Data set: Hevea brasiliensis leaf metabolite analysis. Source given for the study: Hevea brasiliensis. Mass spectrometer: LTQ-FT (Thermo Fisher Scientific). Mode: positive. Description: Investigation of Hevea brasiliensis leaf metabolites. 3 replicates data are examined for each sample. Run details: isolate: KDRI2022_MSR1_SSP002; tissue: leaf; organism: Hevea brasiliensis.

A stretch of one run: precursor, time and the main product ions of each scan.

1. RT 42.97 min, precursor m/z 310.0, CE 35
282.0  100, 246.1  56, 267.9  53, 244.0  28, 204.1  18, 247.1  9, 202.0  8, 245.2  8, 209.1  6, 177.0  5, 208.1  5, 211.1  3, 175.1  3

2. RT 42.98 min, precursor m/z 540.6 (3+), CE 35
736.4  100, 680.1  17, 522.4  17, 509.6  17, 327.2  15, 523.4  13, 472.7  12, 491.2  11, 485.0  8, 497.8  7, 506.0  7, 483.2  7, 513.4  7, 519.3  7, 530.9  7, 404.9  6, 582.5  5, 526.0  5, 808.4  5, 482.0  5, 533.2  5, 581.2  5, 449.2  5, 728.4  5, 414.9  4, 439.6  4, 494.9  4, 220.8  4, 440.5  4, 477.1  4, 453.7  3, 471.9  3, 268.3  3, 512.3  3, 426.6  3, 456.3  3

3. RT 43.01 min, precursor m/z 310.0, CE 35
282.0  100, 246.1  57, 267.9  55, 244.1  28, 204.1  18, 202.0  10, 245.2  8, 247.1  8, 177.1  6, 209.1  6, 208.1  5, 240.0  3

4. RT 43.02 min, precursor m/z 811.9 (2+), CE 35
737.5  100, 680.6  91, 736.8  78, 789.0  24, 723.1  22, 1165.5  18, 1166.6  16, 667.0  14, 793.8  13, 788.4  12, 666.2  11, 802.3  9, 1164.5  9, 1222.6  9, 681.5  8, 1066.5  8, 1223.6  7, 794.6  7, 728.5  6, 1067.4  5, 1065.5  5, 995.5  4, 738.5  4, 1167.6  4, 1221.5  3, 308.2  3

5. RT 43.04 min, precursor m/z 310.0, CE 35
282.0  100, 246.1  55, 267.9  54, 244.1  30, 204.0  18, 245.3  11, 202.0  10, 247.1  7, 209.1  6, 177.1  6, 208.1  5, 175.0  4, 211.2  3

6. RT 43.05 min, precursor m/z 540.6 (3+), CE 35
736.3  100, 523.0  43, 327.3  40, 482.8  36, 473.0  25, 680.1  25, 491.2  23, 497.8  21, 405.0  21, 529.0  14, 458.4  11, 483.5  10, 304.9  10, 379.2  10, 469.3  9, 509.7  8, 472.2  7, 426.3  7, 936.9  7, 433.8  7, 347.1  7, 521.0  7, 493.6  6, 582.8  6, 481.6  6, 419.0  6, 531.5  6, 813.4  6, 359.4  6, 346.1  5, 429.3  5, 442.4  5, 308.2  5, 494.9  5, 413.5  5, 449.3  5

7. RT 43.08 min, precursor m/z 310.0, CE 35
282.0  100, 267.9  56, 246.1  54, 244.1  28, 204.0  19, 202.0  9, 247.1  8, 245.2  6, 177.1  5, 208.0  5, 209.0  5, 211.2  3, 175.1  3

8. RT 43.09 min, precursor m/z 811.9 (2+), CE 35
737.5  100, 736.8  96, 680.3  56, 681.0  37, 789.1  26, 1165.6  21, 666.7  20, 1166.6  15, 722.8  14, 723.5  13, 788.4  13, 802.2  12, 793.7  12, 1164.5  11, 1222.6  11, 1066.5  9, 794.5  7, 728.6  6, 1067.5  6, 1223.6  6, 995.4  5, 1065.5  5, 1221.6  4, 665.8  4, 727.8  4, 802.9  4, 308.3  3

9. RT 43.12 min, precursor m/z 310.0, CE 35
282.0  100, 267.9  52, 246.1  52, 244.0  28, 204.0  19, 245.2  8, 202.1  8, 247.2  8, 209.1  6, 177.0  5, 208.0  5, 210.1  4

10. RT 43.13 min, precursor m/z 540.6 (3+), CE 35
736.4  100, 523.2  63, 483.0  62, 440.8  50, 327.3  39, 491.5  35, 472.9  34, 737.0  24, 340.9  21, 522.1  18, 472.1  18, 449.5  17, 404.6  17, 395.4  14, 974.3  14, 506.1  13, 809.4  13, 531.5  13, 231.9  13, 484.4  12, 496.1  12, 1066.8  12, 1164.5  11, 524.5  10, 379.2  10, 396.1  10, 392.8  9, 397.2  9, 679.7  9, 495.3  8, 662.4  8, 313.5  8, 408.2  8, 810.6  8, 1057.5  7, 480.3  7

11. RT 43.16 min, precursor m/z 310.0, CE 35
282.0  100, 246.1  55, 267.9  54, 244.1  28, 204.0  18, 202.0  9, 247.1  8, 245.2  7, 209.1  6, 177.1  5, 208.1  5, 175.0  4, 211.0  3

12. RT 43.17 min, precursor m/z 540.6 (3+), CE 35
736.6  100, 491.3  14, 509.5  9, 680.0  9, 497.8  8, 482.5  7, 525.8  6, 523.2  6, 327.1  5, 626.3  4, 1221.6  3, 483.6  3, 473.0  3

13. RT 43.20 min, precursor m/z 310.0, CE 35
282.0  100, 246.1  56, 267.9  54, 244.0  28, 204.0  20, 202.0  9, 247.2  8, 245.2  8, 209.1  6, 177.0  6, 208.1  5, 211.2  4

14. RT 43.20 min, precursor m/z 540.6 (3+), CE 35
736.4  100, 482.9  45, 472.9  34, 406.5  28, 522.6  25, 525.2  23, 523.5  23, 529.3  19, 327.2  18, 872.3  13, 505.7  13, 404.7  12, 481.8  10, 496.1  10, 436.0  10, 510.7  8, 484.8  8, 410.0  8, 497.0  8, 480.4  8, 679.8  7, 487.3  7, 472.0  7, 509.8  6, 386.0  6, 791.4  6, 1065.6  6, 257.3  6, 491.9  6, 395.1  5, 224.4  5, 454.5  5, 528.5  5, 569.4  5, 1038.6  5, 588.2  5

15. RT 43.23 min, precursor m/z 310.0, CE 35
282.0  100, 246.1  58, 267.9  55, 244.1  29, 204.0  18, 202.0  9, 247.1  9, 245.2  7, 209.1  6, 177.0  5, 208.1  5, 211.1  3, 239.9  3

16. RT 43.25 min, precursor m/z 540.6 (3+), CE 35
736.5  100, 482.9  35, 472.9  33, 523.4  19, 327.2  18, 491.5  18, 582.9  18, 505.9  17, 680.5  16, 509.5  15, 497.2  15, 679.8  15, 524.9  13, 404.8  13, 471.9  12, 508.4  10, 522.3  10, 1130.5  9, 323.2  9, 879.4  8, 512.4  7, 780.3  6, 456.3  5, 457.0  5, 361.8  5, 440.2  4, 415.1  4, 784.5  4, 495.1  4, 309.4  4, 527.5  4, 252.2  4, 738.8  3, 413.2  3

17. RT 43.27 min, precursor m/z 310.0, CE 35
282.0  100, 246.1  57, 267.9  54, 244.1  28, 204.0  20, 202.0  9, 247.1  8, 209.1  6, 245.1  5, 177.0  5, 208.1  5

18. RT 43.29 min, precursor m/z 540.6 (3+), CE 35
736.4  100, 327.2  30, 491.4  24, 483.0  23, 737.1  22, 509.5  18, 472.1  18, 522.9  17, 459.9  14, 735.8  12, 525.7  11, 498.3  11, 473.0  11, 582.9  10, 476.6  8, 679.8  8, 508.4  7, 418.4  6, 800.5  6, 481.2  5, 527.4  5, 404.8  5, 881.2  5, 450.5  5, 429.5  5, 177.3  5, 1193.7  5, 627.5  5, 485.0  4, 492.4  4, 493.8  4, 879.3  4, 810.4  4, 784.4  4, 626.6  4, 397.4  4

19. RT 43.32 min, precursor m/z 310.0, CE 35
282.0  100, 246.1  55, 267.9  54, 244.0  29, 204.0  19, 202.0  9, 247.1  8, 245.2  8, 209.1  6, 177.1  6, 208.1  5, 240.0  3, 211.0  3

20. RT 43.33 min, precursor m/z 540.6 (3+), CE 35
736.3  100, 509.6  21, 523.2  19, 327.3  16, 736.9  15, 404.9  12, 491.2  11, 369.4  11, 680.2  9, 473.0  8, 520.7  7, 496.4  7, 519.7  6, 435.7  6, 508.1  5, 452.0  5, 331.3  5, 808.4  5, 453.4  4, 480.2  4, 358.2  4, 482.9  4, 533.6  4, 495.0  4, 497.4  3, 506.1  3, 455.8  3, 985.7  3, 231.3  3

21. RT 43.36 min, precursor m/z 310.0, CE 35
282.0  100, 246.0  57, 267.9  55, 244.1  30, 204.0  20, 202.1  9, 245.2  8, 247.1  7, 177.1  6, 209.1  6, 208.1  5, 211.1  4, 175.1  3, 240.1  3

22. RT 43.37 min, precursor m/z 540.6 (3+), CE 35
736.4  100, 327.4  38, 523.4  33, 483.0  22, 509.3  17, 505.8  16, 530.9  15, 679.5  15, 473.0  11, 491.5  11, 498.0  10, 508.2  10, 475.0  9, 755.6  8, 414.1  8, 343.4  8, 522.4  8, 361.6  7, 519.3  7, 440.4  7, 613.3  5, 495.3  5, 481.5  5, 360.4  5, 459.8  5, 525.7  5, 484.2  4, 387.3  4, 1165.7  4, 280.0  4, 358.7  4, 391.2  4, 297.3  4, 220.8  3, 434.4  3, 872.8  3

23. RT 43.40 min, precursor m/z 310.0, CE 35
282.0  100, 246.0  59, 268.0  59, 244.1  30, 204.0  19, 202.0  10, 247.1  7, 176.9  6, 209.1  6, 245.1  6, 208.0  5, 211.2  3, 225.1  3

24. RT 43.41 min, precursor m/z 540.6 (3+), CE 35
736.4  100, 491.1  33, 327.3  32, 472.8  30, 505.4  29, 522.5  24, 483.0  19, 439.9  18, 523.3  18, 527.4  16, 471.7  15, 404.9  15, 509.5  13, 737.1  13, 679.5  12, 498.0  10, 458.1  9, 490.3  9, 454.7  9, 512.0  8, 497.1  7, 379.1  7, 378.3  7, 1065.9  7, 177.2  6, 494.9  5, 424.8  5, 253.3  5, 801.1  5, 440.6  5, 496.3  5, 484.5  5, 531.3  5, 561.3  5, 318.9  5, 624.4  5

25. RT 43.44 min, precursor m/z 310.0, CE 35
282.0  100, 246.0  54, 267.9  52, 244.1  27, 204.0  18, 202.0  9, 247.0  9, 245.0  7, 209.1  6, 177.0  6, 208.0  5, 239.9  3

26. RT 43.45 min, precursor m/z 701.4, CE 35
539.3  100, 540.4  10, 365.1  4

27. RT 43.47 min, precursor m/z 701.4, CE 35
539.4  100, 540.3  8, 365.2  5

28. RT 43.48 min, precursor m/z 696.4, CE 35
499.4  100, 661.4  75, 355.1  72, 516.6  58, 678.6  41, 660.7  40, 337.4  31, 598.4  25, 517.4  23, 611.4  18, 549.8  17, 597.7  14, 637.4  11, 628.8  10, 569.8  9, 584.5  8, 532.3  8, 481.2  8, 515.5  8, 679.4  7, 401.7  7, 631.9  7, 627.9  6, 445.3  6, 325.4  5, 466.3  5, 225.0  5, 407.3  5, 647.4  5, 410.9  5, 531.6  5, 563.7  5, 609.7  5, 371.1  5, 525.4  5, 275.9  5

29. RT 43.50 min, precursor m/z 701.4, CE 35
539.3  100, 540.3  7, 365.2  5

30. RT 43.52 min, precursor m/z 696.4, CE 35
499.3  100, 661.3  67, 355.2  64, 517.0  57, 678.7  40, 337.2  28, 597.4  12, 263.3  10, 628.5  9, 391.4  8, 598.3  8, 356.8  8, 502.8  7, 317.0  7, 649.5  7, 566.7  6, 515.6  6, 395.2  6, 558.9  6, 621.3  6, 643.0  6, 567.5  6, 635.9  5, 596.3  5, 592.1  5, 481.2  4, 584.5  4, 583.4  4, 633.1  4, 565.3  4, 562.4  4, 625.3  4, 519.1  3, 610.3  3, 416.4  3, 284.2  3
